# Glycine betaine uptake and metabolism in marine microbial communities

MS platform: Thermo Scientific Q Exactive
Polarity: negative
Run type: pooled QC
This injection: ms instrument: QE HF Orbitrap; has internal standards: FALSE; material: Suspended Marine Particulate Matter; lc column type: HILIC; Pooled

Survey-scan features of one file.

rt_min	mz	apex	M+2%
11.21	61.0043	2.2e5	-
11.21	228.0188	2.1e5	-
11.21	346.8763	1.8e5	-
11.24	129.0912	1.2e5	-
11.24	171.1385	1.1e5	-
11.26	61.0269	3.1e5	-
11.27	82.0287	3.6e5	-
11.27	244.9037	2.4e5	-
11.27	60.9764	2.0e5	-
11.29	93.0335	2.4e5	-
11.29	88.0393	1.8e5	-
11.29	60.9734	1.7e5	-
11.29	236.9150	1.1e5	-
11.29	95.9791	9.1e4	-
11.30	91.0582	3.3e5	-
11.30	228.0212	1.8e5	-
11.30	61.0099	1.7e5	-
11.32	210.0592	1.5e5	-
11.35	175.0619	1.3e5	-
11.35	117.0184	1.2e5	-
11.37	111.0554	1.6e5	-
11.37	61.0093	1.6e5	-
11.37	99.0189	1.4e5	-
11.40	166.9568	6.2e5	-
11.40	348.8699	6.0e5	-
11.40	188.9390	3.6e5	-
11.40	60.9794	2.8e5	-
11.40	294.9043	1.4e5	-
11.41	309.8937	1.1e5	-
11.41	199.1699	1.1e5	-
11.43	155.0585	2.9e5	-
11.43	61.9982	2.5e5	-
11.43	63.9995	1.6e5	-
11.43	198.9559	1.1e5	-
11.45	247.9123	1.9e5	-
11.45	286.8891	1.9e5	-
11.45	190.9183	1.5e5	-
11.45	164.9388	9.9e4	-
11.48	339.9047	2.9e5	-
11.48	249.9705	1.9e5	-
11.48	264.9002	1.4e5	-
11.48	171.1385	1.2e5	-
11.48	80.9156	1.2e5	-
11.49	314.8818	1.3e5	-
11.49	312.9024	1.2e5	-
11.49	85.0284	1.2e5	-
11.51	188.9540	2.9e5	-
11.51	256.9113	2.3e5	-
11.51	306.8852	1.3e5	-
11.52	131.0355	5.5e5	-
11.52	121.0510	4.9e5	-
11.52	107.0434	3.3e5	-
11.52	186.0781	2.7e5	-
11.52	144.0560	2.0e5	-
11.52	228.0216	2.0e5	-
11.52	173.0459	1.6e5	-
11.52	198.0782	1.5e5	-
11.52	147.0291	1.3e5	-
11.52	211.9175	1.2e5	-
11.54	267.0726	4.2e5	-
11.54	346.8777	2.2e5	-
11.54	272.9247	1.6e5	-
11.54	184.0068	1.0e5	-
11.55	214.9336	2.3e5	-
11.57	65.0134	5.9e5	-
11.57	157.0513	5.4e5	-
11.57	80.0106	5.2e5	-
11.57	130.0402	5.1e5	-
11.57	162.9594	4.9e5	-
11.57	92.0243	4.9e5	-
11.57	122.0350	4.3e5	-
11.57	66.0086	4.2e5	-
11.57	118.0401	3.8e5	-
11.57	171.0670	3.7e5	-
11.57	348.8700	3.7e5	-
11.57	159.0669	3.7e5	-
11.57	61.0272	3.3e5	-
11.57	162.0667	3.0e5	-
11.57	147.0669	2.8e5	-
11.57	90.0087	2.7e5	-
11.57	107.0240	2.6e5	-
11.57	111.0554	2.4e5	-
11.57	138.0664	2.2e5	-
11.57	93.0083	1.9e5	-
11.57	172.0623	1.8e5	-
11.57	146.0716	1.5e5	-
11.57	216.0891	1.4e5	-
11.57	173.0828	1.4e5	-
11.57	202.0732	1.4e5	-
11.57	116.0244	1.1e5	-
11.59	136.0507	5.4e5	-
11.59	148.0508	4.7e5	-
11.59	120.0558	4.6e5	-
11.59	163.0619	4.6e5	-
11.59	82.0287	4.4e5	-
11.59	134.0351	3.5e5	-
11.59	133.0511	3.4e5	-
11.59	105.0448	3.1e5	-
11.59	123.0555	3.1e5	-
11.59	150.0666	3.0e5	-
